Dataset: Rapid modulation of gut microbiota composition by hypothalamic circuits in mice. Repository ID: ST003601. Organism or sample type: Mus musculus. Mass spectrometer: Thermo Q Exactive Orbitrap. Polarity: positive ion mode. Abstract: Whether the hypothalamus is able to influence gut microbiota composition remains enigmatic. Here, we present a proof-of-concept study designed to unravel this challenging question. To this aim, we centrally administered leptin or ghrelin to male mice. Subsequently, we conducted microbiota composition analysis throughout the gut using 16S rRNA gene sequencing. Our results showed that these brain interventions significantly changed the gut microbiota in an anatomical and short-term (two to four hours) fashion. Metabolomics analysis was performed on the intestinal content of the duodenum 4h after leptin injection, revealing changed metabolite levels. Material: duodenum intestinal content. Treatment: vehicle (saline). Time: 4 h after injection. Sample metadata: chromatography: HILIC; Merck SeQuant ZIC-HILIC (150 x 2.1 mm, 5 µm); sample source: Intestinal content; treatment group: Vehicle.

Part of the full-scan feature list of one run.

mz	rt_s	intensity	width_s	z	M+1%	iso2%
83.0812	995	1.4e5	19	-	-	-
375.2346	995	1.4e5	13	-	-	-
408.2220	995	1.3e5	13	-	-	-
132.0967	995	1.3e5	83	-	-	-
117.0655	995	8.2e4	19	-	-	-
381.2238	995	7.0e4	13	-	-	-
191.1390	995	6.7e4	19	-	-	-
260.0964	995	6.6e4	16	-	-	-
118.0817	995	4.7e4	32	-	-	-
371.2396	995	4.3e4	13	-	-	-
156.1017	995	3.5e4	48	-	-	-
214.1185	995	3.1e4	22	-	-	-
170.0924	998	1.7e6	16	1	8	-
160.1080	998	3.7e4	119	-	-	-
257.1242	1001	1.5e6	13	-	-	-
274.1871	1001	1.2e6	16	1	11	-
246.1810	1001	5.1e5	13	-	-	-
338.1819	1001	2.5e5	13	-	-	-
241.1294	1001	1.4e5	13	-	-	-
260.1715	1001	1.3e5	45	-	-	-
181.1335	1001	7.3e4	61	-	-	-
141.0481	1001	4.1e4	51	-	-	-
239.1489	1001	4.0e4	22	-	-	-
74.0965	1004	1.7e6	67	-	-	-
144.9822	1004	1.0e6	58	-	-	-
317.2182	1004	4.5e5	13	-	-	-
206.0552	1004	2.1e5	125	-	-	-
290.1818	1004	1.8e5	16	-	-	-
83.0400	1004	1.6e5	61	-	-	-
338.2069	1004	1.4e5	13	-	-	-
199.1315	1004	1.2e5	16	-	-	-
242.1496	1004	9.4e4	26	-	-	-
374.2395	1004	5.6e4	13	-	-	-
133.0993	1004	5.4e4	16	-	-	-
154.0974	1004	4.0e4	64	-	-	-
74.0601	1007	1.7e6	35	-	-	-
123.0552	1007	1.3e6	19	-	-	-
285.6656	1007	2.3e5	13	-	-	-
186.1237	1007	1.6e5	16	-	-	-
592.3067	1007	1.4e5	19	-	-	-
483.2921	1007	8.9e4	19	-	-	-
171.1128	1007	5.8e4	125	-	-	-
81.0252	1007	5.0e4	83	-	-	-
142.9385	1007	4.8e4	13	-	-	-
611.5425	1007	4.4e4	83	-	-	-
86.0236	1007	4.3e4	122	-	-	-
142.0975	1007	3.9e4	71	-	-	-
348.0700	1007	3.7e4	13	-	-	-
95.0240	1007	3.6e4	462	-	-	-
570.3244	1011	1.7e6	16	1	33	-
214.6469	1011	1.4e6	16	2	21	-
114.0621	1011	7.7e5	48	-	-	-
72.0809	1011	6.3e5	45	-	-	-
118.0661	1011	5.7e5	13	-	-	-
179.6300	1011	4.8e5	10	2	18	-
125.0709	1011	4.6e5	13	-	-	-
347.2286	1011	2.6e5	16	-	-	-
575.3144	1011	1.5e5	13	-	-	-
333.2128	1011	1.4e5	13	-	-	-
120.0947	1011	1.3e5	61	-	-	-
343.2334	1011	9.7e4	19	-	-	-
123.0996	1011	6.5e4	87	-	-	-
87.0441	1011	4.7e4	202	-	-	-
172.1081	1011	4.7e4	160	-	-	-
209.1033	1011	4.1e4	22	-	-	-
89.1073	1011	3.5e4	58	-	-	-
242.6417	1014	4.9e5	16	-	-	-
187.1804	1014	3.4e5	16	-	-	-
343.2085	1014	2.7e5	23	1	17	-
146.1652	1014	2.3e5	61	-	-	-
342.1769	1014	1.5e5	13	-	-	-
373.2189	1014	1.3e5	19	-	-	-
90.0521	1014	1.2e5	58	-	-	-
172.1205	1014	9.7e4	19	-	-	-
166.0805	1014	8.7e4	74	-	-	-
428.2867	1014	6.5e4	13	-	-	-
484.2763	1014	6.2e4	13	-	-	-
226.1549	1014	4.8e4	71	-	-	-
167.0819	1014	4.3e4	99	-	-	-
90.0778	1014	4.2e4	90	-	-	-
114.0504	1014	4.1e4	42	-	-	-
357.2492	1017	1.8e6	19	1	18	-
136.0482	1017	1.0e6	151	-	-	-
155.1269	1017	7.1e5	13	-	-	-
272.1714	1017	2.8e5	13	-	-	-
114.0985	1017	2.5e5	87	-	-	-
169.0947	1017	2.1e5	16	-	-	-
191.0767	1017	1.7e5	16	-	-	-
247.0374	1017	1.0e5	13	-	-	-
137.1035	1017	9.2e4	13	-	-	-
219.1338	1017	4.0e4	29	-	-	-
79.9898	1020	7.4e5	61	-	-	-
276.1916	1020	2.7e5	16	-	-	-
232.1653	1020	1.6e5	13	-	-	-
386.2393	1020	1.5e5	13	-	-	-
315.2021	1020	1.4e5	16	-	-	-
323.1694	1020	1.3e5	13	-	-	-
168.0655	1020	3.5e4	58	-	-	-
105.0424	1024	2.0e6	48	-	-	-
310.1758	1024	1.1e5	13	-	-	-
173.1285	1024	8.9e4	45	-	-	-
117.0657	1024	6.0e4	67	-	-	-
150.0914	1024	3.8e4	305	-	-	-
246.1810	1027	1.4e6	19	1	11	-
369.2493	1027	8.5e5	16	1	18	-
506.3005	1027	1.0e5	13	-	-	-
430.2402	1027	7.4e4	16	-	-	-
148.0798	1027	4.1e4	167	-	-	-
212.1028	1027	3.9e4	55	-	-	-
180.0877	1027	3.4e4	16	-	-	-
205.1546	1030	3.3e5	13	-	-	-
123.5943	1030	3.0e5	13	-	-	-
241.1293	1030	2.3e5	13	-	-	-
114.0345	1030	1.9e5	13	-	-	-
249.0957	1030	1.3e5	19	-	-	-
202.1549	1030	5.3e4	257	-	-	-
163.1157	1030	3.8e4	35	-	-	-
168.1130	1030	3.5e4	29	-	-	-
406.2944	1030	3.5e4	42	-	-	-
167.0928	1030	3.3e4	19	-	-	-
257.1241	1033	1.1e6	16	-	-	-
279.1061	1033	2.0e5	13	-	-	-
447.2557	1033	4.9e4	16	-	-	-
105.1104	1033	3.3e4	93	-	-	-
473.2714	1036	7.6e4	13	-	-	-
597.8532	1036	7.2e4	29	2	80	-
187.1441	1036	5.7e4	19	-	-	-
103.1230	1036	5.5e4	35	-	-	-
291.0325	1036	4.6e4	48	-	-	-
90.0942	1036	4.0e4	13	-	-	-
120.0655	1039	1.4e6	16	-	-	-
133.0971	1039	1.2e6	19	1	4	-
74.0601	1039	1.2e6	58	-	-	-
260.1966	1039	7.7e5	16	-	-	-
122.0844	1039	7.2e5	29	-	-	-
128.0706	1039	4.5e5	48	-	-	-
244.1654	1039	1.7e5	16	-	-	-
345.2129	1039	1.4e5	22	-	-	-
475.2871	1039	1.0e5	13	-	-	-
242.1861	1039	5.2e4	144	-	-	-
264.1200	1039	3.9e4	29	-	-	-
167.0816	1039	3.8e4	61	-	-	-
62.0603	1043	9.4e5	174	-	-	-
141.1134	1043	6.3e5	22	-	-	-
317.1929	1043	5.7e5	13	-	-	-
83.0629	1043	3.9e5	39	-	-	-
338.1819	1043	3.3e5	13	-	-	-
359.2034	1043	6.9e4	13	-	-	-
126.1278	1043	3.7e4	23	-	-	-
186.1238	1043	3.7e4	35	-	-	-
146.0965	1043	3.2e4	55	-	-	-
262.1759	1046	7.9e4	13	-	-	-
114.0784	1046	5.2e4	125	-	-	-
346.2077	1046	5.1e4	16	-	-	-
183.9651	1046	4.0e4	45	-	-	-
428.7839	1049	1.8e5	16	2	40	-
390.2342	1049	7.6e4	13	-	-	-
348.0699	1049	3.7e4	55	-	-	-
120.0655	1052	2.1e6	29	-	-	-
122.0844	1052	1.2e6	48	-	-	-
72.0809	1052	5.6e5	13	-	-	-
181.0971	1052	4.6e4	45	-	-	-
185.0921	1052	4.4e4	125	-	-	-
170.0811	1052	3.8e4	61	-	-	-
129.0740	1052	3.5e4	77	-	-	-
100.0757	1056	1.7e6	42	-	-	-
284.1350	1056	6.3e5	13	1	14	-
141.1134	1056	6.0e5	80	-	-	-
306.1168	1056	1.6e5	13	-	-	-
156.1383	1056	7.7e4	647	-	-	-
278.1280	1056	5.5e4	32	-	-	-
84.0662	1056	5.0e4	16	-	-	-
137.0513	1056	4.9e4	128	-	-	-
81.0642	1056	4.4e4	135	-	-	-
63.0636	1056	3.8e4	100	-	-	-
74.0965	1059	1.8e6	29	-	-	-
288.2278	1059	9.1e5	13	1	13	-
243.1086	1059	6.2e5	22	1	12	-
270.1194	1059	3.5e5	19	-	-	-
260.1715	1059	3.0e5	13	-	-	-
144.6177	1059	2.8e5	13	-	-	-
347.2032	1059	2.6e5	13	-	-	-
213.6391	1059	2.5e5	13	-	-	-
110.0600	1059	1.1e5	71	-	-	-
292.1013	1059	7.9e4	13	-	-	-
218.1498	1059	6.9e4	16	-	-	-
150.1277	1059	4.6e4	459	-	-	-
154.0974	1059	3.9e4	80	-	-	-
155.9738	1059	3.5e4	39	-	-	-
213.0981	1062	1.3e6	13	1	7	-
235.0800	1062	1.0e5	13	-	-	-
100.0393	1062	3.4e4	109	-	-	-
289.1867	1065	2.0e5	16	-	-	-
265.0905	1068	1.1e5	26	-	-	-
100.0757	1072	1.8e6	52	-	-	-
331.1973	1072	1.6e5	13	-	-	-
333.1877	1072	9.0e4	26	-	-	-
138.1025	1072	7.2e4	22	-	-	-
184.1080	1072	6.3e4	45	-	-	-
246.1559	1075	1.7e6	13	1	9	-
